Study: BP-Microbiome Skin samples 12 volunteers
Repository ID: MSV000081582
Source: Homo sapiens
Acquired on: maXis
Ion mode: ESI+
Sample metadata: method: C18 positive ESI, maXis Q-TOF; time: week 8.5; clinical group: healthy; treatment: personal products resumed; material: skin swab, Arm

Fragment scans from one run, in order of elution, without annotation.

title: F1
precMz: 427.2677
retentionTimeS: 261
moz: [96.929,101.061,137.089,170.961,178.057,195.028,207.063,209.110,211.090,225.740,249.086,256.262,258.181,262.228,268.126,293.171,295.197,298.694,303.118,357.228,389.197,391.204,391.263,393.227,395.284,425.198,425.248,427.262]
abundance: [0.30,0.51,0.38,0.57,0.36,0.38,0.34,0.38,0.38,0.33,0.53,0.41,0.39,0.39,0.32,0.36,0.42,0.41,0.30,0.30,0.39,0.48,0.30,0.30,0.32,0.35,1.00,0.79]

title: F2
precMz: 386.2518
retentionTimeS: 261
moz: [99.044,99.082,153.090,163.037,163.148,173.131,185.132,191.073,195.064,197.130,199.091,205.170,227.095,247.154,277.212,283.099,301.715,309.115,311.180,311.970,319.092,353.234,363.231,367.125,368.231,368.276,370.232,384.127]
abundance: [0.35,0.43,0.32,0.43,0.35,0.50,0.40,0.50,0.32,0.43,0.42,0.40,0.32,0.41,0.38,0.32,0.31,0.42,0.34,0.42,0.31,0.39,0.35,0.36,0.35,0.30,1.00,0.43]

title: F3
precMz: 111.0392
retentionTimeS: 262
moz: [79.020,87.000,88.021,91.027,96.008,97.027,99.012,100.028]
abundance: [0.31,0.27,0.52,0.22,0.27,0.29,1.00,0.30]

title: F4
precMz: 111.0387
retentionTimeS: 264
moz: [87.002,88.024,97.025,99.013,105.014]
abundance: [1.00,0.97,0.32,0.39,0.36]

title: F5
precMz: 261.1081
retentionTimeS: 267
moz: [135.115,141.011,147.119,167.111,189.121,199.129,207.132,209.082,219.052,225.155,244.041,261.106]
abundance: [0.38,0.04,0.35,0.36,0.24,0.55,0.34,0.42,0.32,0.33,0.35,1.00]

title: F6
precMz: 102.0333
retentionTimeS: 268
moz: [79.017,88.022,97.031]
abundance: [0.56,1.00,0.42]

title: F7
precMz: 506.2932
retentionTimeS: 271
moz: [102.067,124.083,125.096,126.101,151.112,163.113,165.084,195.117,211.075,227.128,228.129,245.135,246.142,269.182,275.131,283.149,325.112,350.173,375.022,412.192,413.060,432.241,443.977,453.242,453.333,471.220,487.338,491.386]
abundance: [0.42,0.42,0.75,0.49,0.51,0.30,0.35,0.38,0.32,1.00,0.35,0.40,0.32,0.32,0.49,0.35,0.46,0.34,0.37,0.39,0.35,0.31,0.30,0.31,0.37,0.34,0.31,0.30]

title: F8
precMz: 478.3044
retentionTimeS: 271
moz: [113.097,115.039,143.084,145.103,163.092,186.050,190.044,193.120,205.042,218.129,222.075,232.162,241.140,251.192,256.144,312.114,343.182,369.170,396.083,407.254,419.118,421.176,443.265,453.731,457.274,459.261,476.277,478.311]
abundance: [0.56,0.57,0.77,0.55,0.58,0.78,0.64,0.56,0.48,0.59,0.51,0.76,0.60,0.52,0.58,0.64,0.49,0.63,0.55,0.52,0.49,0.60,0.52,0.72,0.67,0.53,1.00,0.51]

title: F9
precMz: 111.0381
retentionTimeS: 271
moz: [90.526,98.514,99.526,108.514]
abundance: [0.66,1.00,0.46,0.44]

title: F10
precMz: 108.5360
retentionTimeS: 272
moz: [87.003,97.511,98.512]
abundance: [0.38,0.17,1.00]

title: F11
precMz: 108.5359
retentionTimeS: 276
moz: [78.000,86.504,87.003,96.009,97.839,98.511,99.528]
abundance: [0.28,0.21,0.27,0.23,0.13,1.00,0.04]

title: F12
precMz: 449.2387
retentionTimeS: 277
moz: [93.073,122.040,127.077,139.112,140.063,145.064,157.114,193.120,207.103,213.117,219.920,231.109,232.923,235.100,241.140,251.161,285.109,296.171,315.078,340.931,361.226,363.216,368.208,389.197,393.271,421.703,431.254,433.259]
abundance: [0.83,0.71,0.71,0.57,0.68,0.51,1.00,0.68,0.70,0.66,0.74,0.60,0.83,0.64,0.64,0.90,0.60,0.57,0.62,0.58,0.69,0.60,0.86,0.82,0.53,0.71,0.68,0.69]
